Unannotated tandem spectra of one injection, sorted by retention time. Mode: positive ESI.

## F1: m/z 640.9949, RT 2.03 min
mz:641.0012 | i:999 / mz:622.0197 | i:387 / mz:609.2065 | i:326 / mz:605.1335 | i:245 / mz:602.0141 | i:550 / mz:595.5906 | i:265 / mz:563.5184 | i:306 / mz:556.8209 | i:224 / mz:547.8963 | i:265 / mz:489.9191 | i:235 / mz:486.9096 | i:224 / mz:401.1777 | i:357 / mz:346.9989 | i:214 / mz:325.0264 | i:224 / mz:277.0031 | i:235 / mz:276.8967 | i:489 / mz:260.0946 | i:357 / mz:230.9233 | i:265

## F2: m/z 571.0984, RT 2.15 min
mz:447.0296 | i:39 / mz:437.0790 | i:37 / mz:436.9624 | i:39 / mz:430.4724 | i:39 / mz:363.2365 | i:39 / mz:345.0023 | i:43 / mz:313.0260 | i:37 / mz:305.9925 | i:55 / mz:303.0752 | i:41 / mz:302.0764 | i:166 / mz:301.0713 | i:999 / mz:296.1599 | i:37 / mz:294.0203 | i:37 / mz:293.0171 | i:175 / mz:279.0916 | i:68 / mz:208.0112 | i:47 / mz:146.0745 | i:38 / mz:124.0896 | i:41

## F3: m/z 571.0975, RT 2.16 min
mz:555.9400 | i:14 / mz:541.0657 | i:18 / mz:460.9520 | i:18 / mz:342.0966 | i:14 / mz:336.9654 | i:13 / mz:326.9985 | i:14 / mz:304.0317 | i:13 / mz:303.0753 | i:84 / mz:302.0708 | i:113 / mz:301.1179 | i:22 / mz:301.0723 | i:999 / mz:298.0096 | i:14 / mz:295.0075 | i:13 / mz:294.0172 | i:19 / mz:293.0156 | i:113 / mz:291.1304 | i:14 / mz:204.0423 | i:14 / mz:156.0050 | i:18

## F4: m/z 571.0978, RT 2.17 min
mz:462.2447 | i:13 / mz:428.0700 | i:13 / mz:425.9238 | i:13 / mz:425.5131 | i:12 / mz:381.9940 | i:16 / mz:371.8986 | i:13 / mz:369.0012 | i:13 / mz:311.0244 | i:18 / mz:303.0689 | i:32 / mz:302.0762 | i:109 / mz:301.0731 | i:999 / mz:301.0142 | i:12 / mz:295.0074 | i:24 / mz:294.0163 | i:33 / mz:293.0155 | i:132 / mz:279.0991 | i:19 / mz:156.0056 | i:18 / mz:79.0029 | i:18

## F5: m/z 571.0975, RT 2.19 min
mz:547.5125 | i:24 / mz:503.9592 | i:27 / mz:477.4964 | i:34 / mz:408.4432 | i:36 / mz:401.0375 | i:31 / mz:353.9734 | i:33 / mz:344.9965 | i:34 / mz:333.6569 | i:27 / mz:319.0870 | i:32 / mz:312.2199 | i:28 / mz:303.0696 | i:50 / mz:302.0770 | i:129 / mz:301.0730 | i:999 / mz:295.9717 | i:28 / mz:293.0152 | i:212 / mz:256.0027 | i:30 / mz:206.0499 | i:36 / mz:156.0168 | i:26

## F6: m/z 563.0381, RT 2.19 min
mz:532.9918 | i:48 / mz:500.9740 | i:48 / mz:429.0406 | i:59 / mz:421.4496 | i:46 / mz:346.9986 | i:61 / mz:328.0012 | i:50 / mz:311.0196 | i:81 / mz:295.0131 | i:79 / mz:294.0540 | i:59 / mz:294.0111 | i:107 / mz:293.0140 | i:999 / mz:290.0151 | i:48 / mz:271.0349 | i:75 / mz:204.0357 | i:65 / mz:175.1487 | i:69 / mz:169.0161 | i:46 / mz:156.0109 | i:117 / mz:148.9361 | i:54

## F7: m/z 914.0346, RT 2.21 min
mz:704.4317 | i:75 / mz:677.9869 | i:124 / mz:662.4656 | i:78 / mz:649.9417 | i:75 / mz:644.0122 | i:107 / mz:623.0275 | i:75 / mz:574.5822 | i:78 / mz:537.9067 | i:85 / mz:511.9135 | i:75 / mz:502.0284 | i:101 / mz:484.9535 | i:78 / mz:477.4406 | i:107 / mz:448.9487 | i:81 / mz:293.0166 | i:999 / mz:265.1000 | i:81 / mz:217.9599 | i:75 / mz:164.0685 | i:94 / mz:162.9542 | i:88

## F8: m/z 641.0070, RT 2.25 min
mz:617.9662 | i:446 / mz:602.0527 | i:808 / mz:602.0140 | i:999 / mz:580.8217 | i:446 / mz:515.0858 | i:680 / mz:433.0608 | i:446 / mz:431.0132 | i:595 / mz:419.9772 | i:510 / mz:410.0511 | i:489 / mz:391.9973 | i:468 / mz:390.9235 | i:510 / mz:256.9785 | i:531 / mz:247.9297 | i:446 / mz:231.9983 | i:680 / mz:222.9753 | i:510 / mz:203.0605 | i:425 / mz:199.0410 | i:446 / mz:167.0352 | i:595

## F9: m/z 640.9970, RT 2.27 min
mz:640.9938 | i:999 / mz:634.6215 | i:266 / mz:622.0180 | i:234 / mz:617.9757 | i:210 / mz:602.0225 | i:604 / mz:571.0027 | i:177 / mz:531.1992 | i:226 / mz:526.8705 | i:177 / mz:481.9731 | i:177 / mz:480.4190 | i:169 / mz:460.0329 | i:250 / mz:401.0565 | i:169 / mz:358.9326 | i:210 / mz:332.0399 | i:290 / mz:290.9273 | i:185 / mz:260.8713 | i:266 / mz:214.9491 | i:161 / mz:202.9387 | i:193

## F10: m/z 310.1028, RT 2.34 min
mz:307.9944 | i:205 / mz:293.2221 | i:243 / mz:283.0342 | i:231 / mz:282.0757 | i:999 / mz:282.0328 | i:461 / mz:261.0003 | i:256 / mz:242.1155 | i:333 / mz:238.0837 | i:730 / mz:236.0646 | i:243 / mz:222.0494 | i:256 / mz:198.0506 | i:295 / mz:182.0597 | i:871 / mz:175.0180 | i:333 / mz:168.0014 | i:371 / mz:161.0475 | i:410 / mz:120.0829 | i:346 / mz:80.9479 | i:231

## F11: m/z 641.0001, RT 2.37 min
mz:641.0078 | i:999 / mz:602.0420 | i:237 / mz:552.9777 | i:200 / mz:538.3708 | i:259 / mz:535.7842 | i:222 / mz:534.6961 | i:237 / mz:499.0270 | i:192 / mz:477.4683 | i:170 / mz:455.9853 | i:222 / mz:455.0090 | i:170 / mz:443.0765 | i:178 / mz:402.8678 | i:192 / mz:374.9478 | i:192 / mz:298.8772 | i:266 / mz:252.9158 | i:170 / mz:242.8875 | i:170 / mz:221.9345 | i:215 / mz:185.0419 | i:178

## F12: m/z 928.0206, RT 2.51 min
mz:859.8803 | i:78 / mz:754.2214 | i:69 / mz:649.1699 | i:78 / mz:644.0117 | i:398 / mz:626.9791 | i:81 / mz:624.9982 | i:69 / mz:622.9603 | i:74 / mz:497.9279 | i:67 / mz:484.9575 | i:62 / mz:360.9924 | i:85 / mz:359.9754 | i:76 / mz:309.0245 | i:108 / mz:308.9943 | i:166 / mz:308.0120 | i:124 / mz:307.0042 | i:999 / mz:304.9702 | i:64 / mz:194.9150 | i:64 / mz:142.0100 | i:60

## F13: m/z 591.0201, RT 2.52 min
mz:479.5433 | i:50 / mz:476.5065 | i:42 / mz:453.0707 | i:42 / mz:415.9826 | i:50 / mz:377.0013 | i:85 / mz:329.1811 | i:39 / mz:325.0260 | i:51 / mz:310.0105 | i:55 / mz:308.9997 | i:532 / mz:308.0002 | i:75 / mz:307.1547 | i:63 / mz:307.0029 | i:999 / mz:306.9384 | i:42 / mz:302.9772 | i:75 / mz:285.0239 | i:156 / mz:277.9772 | i:42 / mz:262.9804 | i:51 / mz:242.0394 | i:40

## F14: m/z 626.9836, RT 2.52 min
mz:625.0328 | i:186 / mz:624.0331 | i:999 / mz:623.0299 | i:370 / mz:583.0038 | i:43 / mz:559.0123 | i:74 / mz:496.0071 | i:50 / mz:484.9416 | i:43 / mz:417.9552 | i:50 / mz:413.9813 | i:90 / mz:396.9673 | i:57 / mz:288.9406 | i:61 / mz:280.0161 | i:45 / mz:251.9482 | i:42 / mz:248.9174 | i:58 / mz:247.9359 | i:92 / mz:245.9364 | i:67 / mz:243.9333 | i:61 / mz:215.0826 | i:47

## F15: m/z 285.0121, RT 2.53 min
mz:283.1454 | i:19 / mz:219.0425 | i:22 / mz:208.9509 | i:12 / mz:192.9750 | i:19 / mz:183.1417 | i:12 / mz:158.1399 | i:11 / mz:158.0097 | i:49 / mz:157.0138 | i:102 / mz:156.0111 | i:999 / mz:141.0324 | i:13 / mz:135.1289 | i:16 / mz:130.0179 | i:43 / mz:124.1112 | i:10 / mz:110.0616 | i:13 / mz:109.0429 | i:13 / mz:109.0271 | i:14 / mz:108.0725 | i:18 / mz:108.0434 | i:249

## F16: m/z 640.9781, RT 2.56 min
mz:631.0067 | i:541 / mz:622.0399 | i:583 / mz:601.9910 | i:979 / mz:583.9375 | i:479 / mz:577.0126 | i:458 / mz:567.3641 | i:500 / mz:563.9791 | i:999 / mz:522.4235 | i:541 / mz:499.1235 | i:479 / mz:477.7745 | i:479 / mz:465.3960 | i:562 / mz:377.0486 | i:583 / mz:366.9547 | i:500 / mz:349.0028 | i:520 / mz:300.9129 | i:500 / mz:242.9284 | i:458 / mz:207.0036 | i:458 / mz:134.9979 | i:541

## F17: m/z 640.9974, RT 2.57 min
mz:640.9981 | i:999 / mz:637.9919 | i:147 / mz:574.4589 | i:205 / mz:573.6834 | i:211 / mz:544.1028 | i:154 / mz:501.0653 | i:160 / mz:437.9605 | i:179 / mz:372.9937 | i:295 / mz:353.9573 | i:160 / mz:328.9565 | i:173 / mz:306.9242 | i:179 / mz:290.0050 | i:173 / mz:271.9333 | i:192 / mz:254.9265 | i:192 / mz:224.9766 | i:147 / mz:203.9733 | i:147 / mz:196.9451 | i:166 / mz:185.9595 | i:147

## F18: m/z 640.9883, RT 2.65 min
mz:628.8730 | i:403 / mz:622.0192 | i:354 / mz:602.0172 | i:999 / mz:539.0018 | i:580 / mz:521.0181 | i:371 / mz:504.9393 | i:467 / mz:412.0349 | i:483 / mz:384.9941 | i:371 / mz:338.9142 | i:338 / mz:304.9135 | i:403 / mz:271.9193 | i:338 / mz:263.0739 | i:387 / mz:260.9234 | i:403 / mz:256.9539 | i:532 / mz:247.9342 | i:387 / mz:231.0560 | i:338 / mz:227.9409 | i:483 / mz:204.9411 | i:338

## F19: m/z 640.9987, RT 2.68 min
mz:640.9962 | i:999 / mz:622.0314 | i:746 / mz:580.8729 | i:352 / mz:552.9665 | i:324 / mz:552.4592 | i:422 / mz:483.1654 | i:352 / mz:475.9646 | i:295 / mz:463.0401 | i:394 / mz:456.5226 | i:310 / mz:318.9192 | i:310 / mz:298.9441 | i:366 / mz:296.9787 | i:352 / mz:285.9962 | i:352 / mz:246.0217 | i:324 / mz:242.9472 | i:506 / mz:235.0251 | i:366 / mz:164.9459 | i:464 / mz:160.0059 | i:380

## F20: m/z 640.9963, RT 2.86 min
mz:640.9995 | i:999 / mz:622.0193 | i:165 / mz:611.8758 | i:146 / mz:602.0188 | i:433 / mz:582.0193 | i:248 / mz:543.0239 | i:178 / mz:540.9501 | i:140 / mz:521.7731 | i:146 / mz:411.8686 | i:165 / mz:390.0285 | i:165 / mz:365.0436 | i:140 / mz:352.2086 | i:204 / mz:321.0653 | i:140 / mz:319.0884 | i:153 / mz:274.9262 | i:127 / mz:264.0007 | i:235 / mz:263.9036 | i:146 / mz:185.0205 | i:134

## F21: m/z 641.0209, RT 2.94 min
mz:632.8731 | i:762 / mz:622.0212 | i:999 / mz:610.8761 | i:595 / mz:582.0273 | i:571 / mz:578.4897 | i:642 / mz:514.9909 | i:571 / mz:510.9977 | i:619 / mz:480.5320 | i:714 / mz:449.0337 | i:880 / mz:366.9733 | i:666 / mz:352.9276 | i:714 / mz:312.9113 | i:904 / mz:290.0176 | i:809 / mz:289.1098 | i:619 / mz:248.9364 | i:619 / mz:243.9948 | i:714 / mz:240.9903 | i:952 / mz:168.0030 | i:714

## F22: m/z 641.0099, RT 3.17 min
mz:602.0208 | i:707 / mz:597.9576 | i:780 / mz:582.1691 | i:658 / mz:564.9994 | i:658 / mz:521.0330 | i:999 / mz:518.4761 | i:755 / mz:515.0762 | i:731 / mz:428.9016 | i:633 / mz:398.0169 | i:561 / mz:393.9605 | i:853 / mz:374.9459 | i:536 / mz:326.0277 | i:609 / mz:318.9486 | i:536 / mz:291.9041 | i:633 / mz:275.0251 | i:609 / mz:201.0404 | i:682 / mz:183.9588 | i:926 / mz:168.9713 | i:707

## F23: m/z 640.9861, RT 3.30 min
mz:602.0182 | i:999 / mz:581.2416 | i:366 / mz:524.0038 | i:483 / mz:477.0481 | i:516 / mz:472.4939 | i:533 / mz:445.9397 | i:449 / mz:353.0163 | i:416 / mz:340.0369 | i:416 / mz:309.0463 | i:516 / mz:304.9865 | i:349 / mz:286.9320 | i:366 / mz:286.2616 | i:449 / mz:285.0090 | i:483 / mz:275.1196 | i:399 / mz:272.9426 | i:383 / mz:270.1092 | i:449 / mz:232.9447 | i:449 / mz:228.0056 | i:399

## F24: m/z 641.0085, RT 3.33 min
mz:641.0109 | i:999 / mz:602.0163 | i:653 / mz:597.0548 | i:423 / mz:562.0065 | i:577 / mz:526.4770 | i:423 / mz:509.2191 | i:615 / mz:506.9200 | i:577 / mz:494.0810 | i:634 / mz:477.9653 | i:480 / mz:476.0317 | i:423 / mz:435.9896 | i:577 / mz:413.9720 | i:461 / mz:345.0016 | i:461 / mz:337.0911 | i:500 / mz:318.2694 | i:596 / mz:318.0033 | i:557 / mz:267.0150 | i:423 / mz:220.9528 | i:442

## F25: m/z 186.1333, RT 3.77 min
mz:182.1205 | i:121 / mz:181.1246 | i:311 / mz:171.0583 | i:69 / mz:167.1411 | i:51 / mz:165.0115 | i:67 / mz:164.0555 | i:90 / mz:163.2023 | i:77 / mz:163.1151 | i:999 / mz:155.9724 | i:123 / mz:145.1079 | i:203 / mz:145.0851 | i:59 / mz:144.9943 | i:51 / mz:127.0938 | i:108 / mz:125.0560 | i:64 / mz:113.9590 | i:51 / mz:97.0213 | i:69 / mz:93.0367 | i:67 / mz:86.9717 | i:74

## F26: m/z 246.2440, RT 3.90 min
mz:246.2443 | i:999 / mz:242.0238 | i:83 / mz:239.1038 | i:50 / mz:228.2298 | i:50 / mz:223.0143 | i:47 / mz:222.9225 | i:62 / mz:201.8680 | i:59 / mz:177.0084 | i:74

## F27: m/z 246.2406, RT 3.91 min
mz:246.2437 | i:999 / mz:244.2666 | i:66 / mz:228.2329 | i:135 / mz:219.0537 | i:40 / mz:218.9958 | i:35 / mz:210.0141 | i:72 / mz:209.1561 | i:33 / mz:206.9965 | i:41 / mz:202.2180 | i:35 / mz:198.9831 | i:40 / mz:185.0270 | i:50 / mz:184.0763 | i:55 / mz:167.0085 | i:36 / mz:152.9411 | i:29 / mz:141.0232 | i:33 / mz:129.0556 | i:47 / mz:107.0915 | i:53 / mz:88.0711 | i:38

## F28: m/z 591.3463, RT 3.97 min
mz:555.0947 | i:88 / mz:479.4663 | i:90 / mz:445.0469 | i:108 / mz:435.9553 | i:72 / mz:367.9629 | i:93 / mz:355.3999 | i:70 / mz:325.1907 | i:85 / mz:297.9362 | i:70 / mz:297.0355 | i:83 / mz:279.2397 | i:65 / mz:279.1967 | i:181 / mz:278.1892 | i:999 / mz:234.9982 | i:83 / mz:233.1409 | i:134 / mz:219.0433 | i:62 / mz:218.1184 | i:72 / mz:191.0930 | i:101 / mz:141.9454 | i:65

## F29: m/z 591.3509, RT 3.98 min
mz:548.6772 | i:60 / mz:533.3875 | i:55 / mz:518.0106 | i:60 / mz:485.1393 | i:55 / mz:447.8554 | i:57 / mz:442.9210 | i:96 / mz:386.9997 | i:64 / mz:369.0284 | i:64 / mz:357.8996 | i:78 / mz:354.0146 | i:57 / mz:328.8683 | i:64 / mz:279.1919 | i:250 / mz:278.1881 | i:999 / mz:249.9780 | i:60 / mz:241.0230 | i:64 / mz:233.1327 | i:92 / mz:202.0836 | i:69 / mz:115.0529 | i:101

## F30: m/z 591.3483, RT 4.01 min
mz:548.4824 | i:51 / mz:486.9312 | i:55 / mz:478.9236 | i:53 / mz:454.8491 | i:42 / mz:413.1903 | i:46 / mz:383.0537 | i:55 / mz:339.0593 | i:57 / mz:279.1894 | i:188 / mz:278.2216 | i:88 / mz:278.1881 | i:999 / mz:271.1727 | i:48 / mz:268.9755 | i:61 / mz:266.9865 | i:65 / mz:258.9733 | i:38 / mz:233.1324 | i:223 / mz:179.0919 | i:53 / mz:164.9181 | i:49 / mz:134.0255 | i:61

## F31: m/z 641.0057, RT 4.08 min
mz:641.0010 | i:999 / mz:622.0191 | i:562 / mz:602.4529 | i:484 / mz:602.0120 | i:343 / mz:525.0714 | i:578 / mz:510.0304 | i:562 / mz:490.1207 | i:609 / mz:455.9971 | i:328 / mz:442.4785 | i:343 / mz:441.9459 | i:312 / mz:440.9398 | i:546 / mz:359.9167 | i:453 / mz:353.9337 | i:406 / mz:353.0064 | i:343 / mz:328.9900 | i:453 / mz:257.0220 | i:375 / mz:191.0208 | i:484 / mz:173.0181 | i:343

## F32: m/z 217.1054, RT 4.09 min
mz:217.1067 | i:999 / mz:195.9995 | i:74 / mz:195.0632 | i:106 / mz:195.0136 | i:58 / mz:174.9916 | i:74 / mz:174.9587 | i:70 / mz:167.0278 | i:80 / mz:166.9910 | i:96 / mz:166.0042 | i:147 / mz:134.9955 | i:74 / mz:119.0039 | i:99 / mz:74.9319 | i:51

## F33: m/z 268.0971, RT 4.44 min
mz:268.0984 | i:999 / mz:262.9811 | i:41 / mz:256.0183 | i:58 / mz:240.0432 | i:52 / mz:235.0227 | i:43 / mz:213.1109 | i:65 / mz:212.1080 | i:164 / mz:189.9490 | i:71 / mz:185.1154 | i:86 / mz:184.1122 | i:164 / mz:182.0979 | i:47 / mz:178.9321 | i:65 / mz:173.0999 | i:76 / mz:169.0841 | i:43 / mz:166.9805 | i:43 / mz:128.0629 | i:52 / mz:110.0317 | i:47 / mz:97.0998 | i:54

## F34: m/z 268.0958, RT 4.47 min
mz:268.0983 | i:999 / mz:217.0100 | i:86 / mz:212.1114 | i:168 / mz:184.1127 | i:171 / mz:184.0142 | i:120 / mz:135.1232 | i:55 / mz:123.0796 | i:65 / mz:108.0455 | i:89

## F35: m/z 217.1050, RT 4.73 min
mz:217.1046 | i:999 / mz:211.0090 | i:49 / mz:208.0055 | i:49 / mz:199.1731 | i:46 / mz:197.0355 | i:66 / mz:195.0799 | i:100 / mz:194.9941 | i:66 / mz:194.0455 | i:54 / mz:192.9989 | i:258 / mz:190.0016 | i:66 / mz:174.0526 | i:83 / mz:160.0552 | i:74 / mz:155.9998 | i:60 / mz:146.9961 | i:74 / mz:131.0717 | i:74

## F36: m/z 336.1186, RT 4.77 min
mz:336.1220 | i:999 / mz:310.0579 | i:50 / mz:292.8868 | i:65 / mz:286.1041 | i:56 / mz:263.1142 | i:121 / mz:222.8764 | i:100 / mz:210.9770 | i:53 / mz:196.9424 | i:59 / mz:192.9149 | i:62 / mz:170.9299 | i:53 / mz:158.9278 | i:68 / mz:151.0908 | i:134 / mz:123.1073 | i:62

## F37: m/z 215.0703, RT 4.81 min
mz:215.0690 | i:999 / mz:213.0636 | i:158 / mz:212.1063 | i:474 / mz:206.0718 | i:168 / mz:204.0626 | i:336 / mz:197.0625 | i:76 / mz:190.9908 | i:179 / mz:190.0482 | i:295 / mz:184.1134 | i:213 / mz:182.0895 | i:89 / mz:182.0103 | i:100 / mz:181.0619 | i:89 / mz:137.0596 | i:106 / mz:134.0499 | i:93 / mz:131.9293 | i:76 / mz:128.0234 | i:89 / mz:121.0153 | i:158 / mz:116.0490 | i:96

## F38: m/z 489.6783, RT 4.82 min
mz:489.6780 | i:999 / mz:388.1075 | i:58 / mz:343.1197 | i:66 / mz:342.1172 | i:690 / mz:334.0992 | i:83 / mz:333.1132 | i:266 / mz:328.1020 | i:328 / mz:319.0979 | i:88 / mz:316.0847 | i:98 / mz:314.0852 | i:121 / mz:298.0747 | i:65 / mz:294.1021 | i:52 / mz:276.0909 | i:107 / mz:269.1006 | i:103 / mz:268.0966 | i:538 / mz:258.0807 | i:62 / mz:212.1072 | i:83 / mz:184.1124 | i:88

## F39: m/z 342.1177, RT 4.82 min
mz:342.1176 | i:999 / mz:334.0992 | i:61 / mz:333.1141 | i:252 / mz:328.1039 | i:141 / mz:319.0971 | i:44 / mz:316.0805 | i:129 / mz:314.0818 | i:46 / mz:305.0776 | i:41 / mz:294.0996 | i:64 / mz:292.0833 | i:42 / mz:286.1048 | i:41 / mz:276.0916 | i:100 / mz:269.1035 | i:56 / mz:268.0961 | i:580 / mz:258.0797 | i:68 / mz:240.0700 | i:44 / mz:212.1104 | i:69 / mz:184.1094 | i:109

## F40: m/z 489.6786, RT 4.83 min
mz:489.6779 | i:999 / mz:388.1062 | i:25 / mz:343.1208 | i:35 / mz:342.1176 | i:332 / mz:334.0994 | i:36 / mz:333.1127 | i:127 / mz:328.1013 | i:135 / mz:319.0977 | i:39 / mz:316.0854 | i:36 / mz:314.0860 | i:42 / mz:298.0742 | i:24 / mz:294.1026 | i:21 / mz:276.0906 | i:48 / mz:269.1002 | i:43 / mz:268.0968 | i:191 / mz:258.0797 | i:22 / mz:212.1061 | i:35 / mz:184.1116 | i:35

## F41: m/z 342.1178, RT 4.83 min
mz:342.1172 | i:999 / mz:334.1004 | i:109 / mz:333.1143 | i:469 / mz:328.0999 | i:181 / mz:316.0845 | i:261 / mz:314.0917 | i:151 / mz:305.0816 | i:73 / mz:298.0695 | i:111 / mz:294.1038 | i:143 / mz:276.0864 | i:117 / mz:269.1049 | i:191 / mz:268.0976 | i:866 / mz:258.0831 | i:82 / mz:242.1382 | i:74 / mz:240.0711 | i:73 / mz:212.1072 | i:169 / mz:185.1171 | i:121 / mz:184.1110 | i:140

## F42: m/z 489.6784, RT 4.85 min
mz:489.6787 | i:999 / mz:388.1088 | i:48 / mz:343.1201 | i:56 / mz:342.1183 | i:522 / mz:334.0978 | i:67 / mz:333.1129 | i:211 / mz:328.1021 | i:212 / mz:319.0994 | i:64 / mz:316.0869 | i:91 / mz:314.0865 | i:80 / mz:298.0749 | i:58 / mz:294.1026 | i:42 / mz:276.0898 | i:71 / mz:269.0993 | i:63 / mz:268.0970 | i:350 / mz:258.0790 | i:44 / mz:212.1074 | i:61 / mz:184.1135 | i:61

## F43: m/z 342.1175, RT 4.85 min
mz:342.1185 | i:999 / mz:334.1017 | i:90 / mz:333.1117 | i:523 / mz:329.0977 | i:65 / mz:328.1070 | i:253 / mz:327.0838 | i:69 / mz:319.1050 | i:57 / mz:314.0840 | i:192 / mz:305.0856 | i:84 / mz:298.0742 | i:97 / mz:294.1060 | i:64 / mz:292.0869 | i:53 / mz:275.0797 | i:51 / mz:269.1066 | i:232 / mz:268.0960 | i:635 / mz:258.0792 | i:67 / mz:212.1082 | i:216 / mz:184.1129 | i:51

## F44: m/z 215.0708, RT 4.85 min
mz:215.0719 | i:999 / mz:213.0697 | i:91 / mz:210.8742 | i:80 / mz:206.0772 | i:77 / mz:206.0408 | i:63 / mz:204.0595 | i:244 / mz:203.8088 | i:99 / mz:196.1142 | i:74 / mz:191.0220 | i:88 / mz:190.0484 | i:255 / mz:184.1152 | i:354 / mz:169.0860 | i:63 / mz:157.0424 | i:63 / mz:156.0842 | i:77 / mz:139.0271 | i:91 / mz:121.0169 | i:93 / mz:103.0083 | i:102 / mz:98.0572 | i:82

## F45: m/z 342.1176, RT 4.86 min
mz:342.1185 | i:999 / mz:334.1210 | i:44 / mz:334.0956 | i:50 / mz:333.3659 | i:90 / mz:333.1125 | i:455 / mz:328.1013 | i:158 / mz:316.0766 | i:50 / mz:314.0845 | i:196 / mz:294.1001 | i:115 / mz:286.1064 | i:45 / mz:276.0832 | i:44 / mz:274.0782 | i:53 / mz:269.1016 | i:111 / mz:268.0945 | i:389 / mz:240.0671 | i:41 / mz:212.1083 | i:257 / mz:184.1128 | i:201 / mz:167.0042 | i:47

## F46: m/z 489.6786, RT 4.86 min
mz:489.6779 | i:999 / mz:487.0559 | i:40 / mz:388.1085 | i:74 / mz:343.1215 | i:61 / mz:342.1172 | i:558 / mz:334.0978 | i:76 / mz:333.1120 | i:199 / mz:328.1013 | i:243 / mz:319.0987 | i:61 / mz:316.0868 | i:85 / mz:314.0863 | i:105 / mz:298.0769 | i:50 / mz:276.0919 | i:78 / mz:269.0997 | i:56 / mz:268.0974 | i:381 / mz:258.0814 | i:45 / mz:212.1066 | i:77 / mz:184.1112 | i:55

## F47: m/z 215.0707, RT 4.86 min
mz:215.0696 | i:999 / mz:213.1127 | i:65 / mz:212.1065 | i:610 / mz:211.0180 | i:93 / mz:209.1980 | i:121 / mz:206.0660 | i:165 / mz:205.8693 | i:76 / mz:204.0658 | i:444 / mz:199.1094 | i:65 / mz:195.0586 | i:103 / mz:190.0437 | i:103 / mz:185.1153 | i:90 / mz:184.1108 | i:331 / mz:165.0078 | i:69 / mz:155.0537 | i:121 / mz:140.8280 | i:107 / mz:132.9042 | i:59 / mz:103.0094 | i:86

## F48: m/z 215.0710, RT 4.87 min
mz:215.0691 | i:999 / mz:213.1095 | i:66 / mz:213.0621 | i:66 / mz:212.1057 | i:212 / mz:212.0756 | i:52 / mz:210.0575 | i:60 / mz:206.0621 | i:148 / mz:204.0647 | i:220 / mz:202.0923 | i:51 / mz:198.1481 | i:68 / mz:186.0555 | i:49 / mz:184.1139 | i:293 / mz:164.9844 | i:62 / mz:141.0583 | i:84 / mz:123.0966 | i:49 / mz:98.9867 | i:62 / mz:84.9921 | i:101 / mz:84.9606 | i:113

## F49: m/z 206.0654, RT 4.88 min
mz:206.0632 | i:301 / mz:204.0650 | i:985 / mz:195.1013 | i:260 / mz:185.1152 | i:424 / mz:185.0668 | i:301 / mz:184.1115 | i:999 / mz:184.0817 | i:370 / mz:164.9591 | i:424 / mz:164.0014 | i:383 / mz:158.0867 | i:356 / mz:125.0175 | i:342 / mz:103.0104 | i:260 / mz:84.9595 | i:342

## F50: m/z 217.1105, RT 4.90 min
mz:215.0705 | i:999 / mz:213.9465 | i:54 / mz:212.1035 | i:110 / mz:211.1811 | i:61 / mz:211.0110 | i:127 / mz:207.0526 | i:110 / mz:206.0744 | i:43 / mz:204.0636 | i:321 / mz:203.8137 | i:79 / mz:201.0493 | i:102 / mz:193.0060 | i:92 / mz:184.0963 | i:107 / mz:183.0147 | i:71 / mz:177.0079 | i:69 / mz:165.0052 | i:107 / mz:141.0670 | i:54 / mz:135.0107 | i:69 / mz:121.0098 | i:54

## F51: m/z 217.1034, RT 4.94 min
mz:215.0684 | i:999 / mz:212.1102 | i:541 / mz:211.0199 | i:583 / mz:209.0660 | i:458 / mz:208.7712 | i:666 / mz:206.0567 | i:895 / mz:205.0185 | i:479 / mz:197.9964 | i:604 / mz:195.0612 | i:666 / mz:194.9791 | i:812 / mz:194.0552 | i:541 / mz:193.0029 | i:812 / mz:174.9497 | i:458 / mz:167.0733 | i:437 / mz:161.0650 | i:729 / mz:157.0418 | i:520 / mz:157.0062 | i:562 / mz:128.9876 | i:645

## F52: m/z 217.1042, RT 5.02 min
mz:217.1065 | i:999 / mz:212.0815 | i:49 / mz:211.0092 | i:42 / mz:204.1372 | i:56 / mz:194.0031 | i:59 / mz:193.0074 | i:118 / mz:192.9033 | i:39 / mz:192.0199 | i:86 / mz:189.0073 | i:61 / mz:185.0478 | i:66 / mz:171.0859 | i:49 / mz:171.0095 | i:79 / mz:167.0435 | i:118 / mz:162.0379 | i:79

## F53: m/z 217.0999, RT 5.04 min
mz:215.0845 | i:472 / mz:195.0108 | i:805 / mz:190.0488 | i:999 / mz:183.0292 | i:500 / mz:174.0148 | i:500 / mz:156.0176 | i:666 / mz:133.9704 | i:638 / mz:119.0878 | i:444

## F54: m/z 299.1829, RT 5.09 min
mz:299.1811 | i:999 / mz:297.2347 | i:115 / mz:270.0966 | i:89 / mz:264.9995 | i:58 / mz:258.0296 | i:83 / mz:257.1141 | i:72 / mz:255.2369 | i:60 / mz:251.1147 | i:66 / mz:248.2559 | i:46 / mz:245.9952 | i:75 / mz:235.1345 | i:86 / mz:233.0749 | i:46 / mz:179.1481 | i:66 / mz:147.0215 | i:55 / mz:143.0820 | i:69 / mz:95.0856 | i:69

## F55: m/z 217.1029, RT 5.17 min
mz:217.1034 | i:999 / mz:215.0926 | i:33 / mz:214.9821 | i:41 / mz:196.1036 | i:90 / mz:193.0796 | i:47 / mz:192.9995 | i:116 / mz:186.0221 | i:75 / mz:183.0152 | i:67 / mz:177.0089 | i:35 / mz:146.9922 | i:39

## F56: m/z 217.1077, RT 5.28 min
mz:217.1060 | i:999 / mz:211.0180 | i:52 / mz:198.1433 | i:72 / mz:193.0029 | i:118 / mz:189.0340 | i:75 / mz:183.0990 | i:62 / mz:176.9951 | i:59 / mz:165.0062 | i:82 / mz:164.9831 | i:56 / mz:146.9940 | i:72 / mz:146.0017 | i:72 / mz:133.9232 | i:56 / mz:124.9377 | i:85 / mz:116.0008 | i:92

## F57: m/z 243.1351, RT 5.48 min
mz:243.1352 | i:999 / mz:228.9703 | i:64 / mz:227.9488 | i:97 / mz:204.9349 | i:58 / mz:199.9867 | i:49 / mz:178.9937 | i:61 / mz:173.0099 | i:73 / mz:151.1114 | i:67

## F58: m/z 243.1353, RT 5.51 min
mz:243.1352 | i:999 / mz:219.0889 | i:67 / mz:204.0915 | i:100 / mz:197.0010 | i:52 / mz:195.0651 | i:67 / mz:175.0216 | i:107 / mz:143.0521 | i:61

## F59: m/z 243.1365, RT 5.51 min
mz:243.1340 | i:999 / mz:220.9378 | i:51 / mz:192.1911 | i:64 / mz:178.0977 | i:81 / mz:131.0010 | i:70 / mz:109.0613 | i:62

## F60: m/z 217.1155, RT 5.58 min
mz:211.0074 | i:333 / mz:200.0813 | i:463 / mz:197.0174 | i:370 / mz:195.0305 | i:722 / mz:184.1102 | i:611 / mz:183.0254 | i:999 / mz:180.0985 | i:315 / mz:165.0047 | i:333

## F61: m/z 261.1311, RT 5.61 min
mz:261.1294 | i:999 / mz:251.0736 | i:90 / mz:239.0458 | i:55 / mz:231.8255 | i:107 / mz:227.0286 | i:86 / mz:226.0441 | i:59 / mz:224.9622 | i:114 / mz:177.0301 | i:110

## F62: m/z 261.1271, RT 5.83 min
mz:261.1292 | i:999 / mz:246.0036 | i:98 / mz:245.9726 | i:60 / mz:232.9680 | i:57 / mz:232.1289 | i:68 / mz:227.1649 | i:49 / mz:204.0245 | i:60 / mz:177.0484 | i:65 / mz:175.8068 | i:60 / mz:158.9925 | i:49 / mz:102.9662 | i:74

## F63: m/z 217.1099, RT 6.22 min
mz:192.1215 | i:726 / mz:186.0165 | i:908 / mz:175.0957 | i:666 / mz:151.9820 | i:606 / mz:148.0039 | i:999 / mz:144.9811 | i:484

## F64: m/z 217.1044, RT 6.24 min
mz:217.1029 | i:999 / mz:206.0675 | i:73 / mz:204.0769 | i:60 / mz:200.0114 | i:96 / mz:195.1245 | i:103 / mz:192.9660 | i:86 / mz:192.0839 | i:100 / mz:184.9961 | i:73 / mz:181.1667 | i:80 / mz:133.9253 | i:86

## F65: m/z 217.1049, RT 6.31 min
mz:217.1058 | i:999 / mz:215.1096 | i:46 / mz:203.0998 | i:93 / mz:199.0962 | i:38 / mz:194.0958 | i:71 / mz:193.0026 | i:99 / mz:192.0623 | i:32 / mz:183.0875 | i:78 / mz:177.0998 | i:63 / mz:163.1042 | i:40 / mz:149.0118 | i:65 / mz:125.9638 | i:40

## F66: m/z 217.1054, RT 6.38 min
mz:217.1036 | i:999 / mz:213.0690 | i:101 / mz:176.0910 | i:61 / mz:143.0022 | i:52 / mz:136.9315 | i:64 / mz:135.9148 | i:76 / mz:105.0336 | i:110

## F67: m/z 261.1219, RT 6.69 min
mz:237.0244 | i:999 / mz:236.0174 | i:652 / mz:235.0820 | i:428 / mz:210.9873 | i:592

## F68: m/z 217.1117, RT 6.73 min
mz:200.1443 | i:302 / mz:192.9781 | i:433 / mz:153.9298 | i:546 / mz:152.9296 | i:339 / mz:141.0928 | i:302 / mz:133.9290 | i:999 / mz:132.9282 | i:302

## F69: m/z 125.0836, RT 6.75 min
mz:125.0852 | i:999 / mz:113.0366 | i:311 / mz:102.9691 | i:266 / mz:84.9542 | i:444

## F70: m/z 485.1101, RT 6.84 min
mz:485.1142 | i:999 / mz:478.8528 | i:61 / mz:443.0070 | i:58 / mz:423.0530 | i:119 / mz:411.0471 | i:72 / mz:399.0158 | i:50 / mz:373.0976 | i:47 / mz:361.6840 | i:50 / mz:357.0621 | i:64 / mz:312.8775 | i:55 / mz:297.0823 | i:55 / mz:225.0463 | i:78 / mz:219.0628 | i:69 / mz:203.0327 | i:47 / mz:202.8393 | i:50 / mz:191.9993 | i:61 / mz:109.1049 | i:83 / mz:82.9398 | i:50

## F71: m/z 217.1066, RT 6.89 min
mz:217.1053 | i:999 / mz:195.2009 | i:116 / mz:182.9961 | i:71 / mz:162.0679 | i:59 / mz:139.0141 | i:68 / mz:137.0920 | i:62

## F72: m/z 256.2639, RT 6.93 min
mz:256.2657 | i:999 / mz:238.2373 | i:93 / mz:221.1476 | i:52 / mz:161.0957 | i:52 / mz:140.1053 | i:67 / mz:128.0412 | i:55 / mz:110.9407 | i:52 / mz:88.0747 | i:84 / mz:83.0853 | i:157 / mz:82.9465 | i:111

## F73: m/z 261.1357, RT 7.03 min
mz:159.0127 | i:353 / mz:142.9505 | i:999

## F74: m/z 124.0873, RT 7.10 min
mz:124.0866 | i:999 / mz:81.0657 | i:52
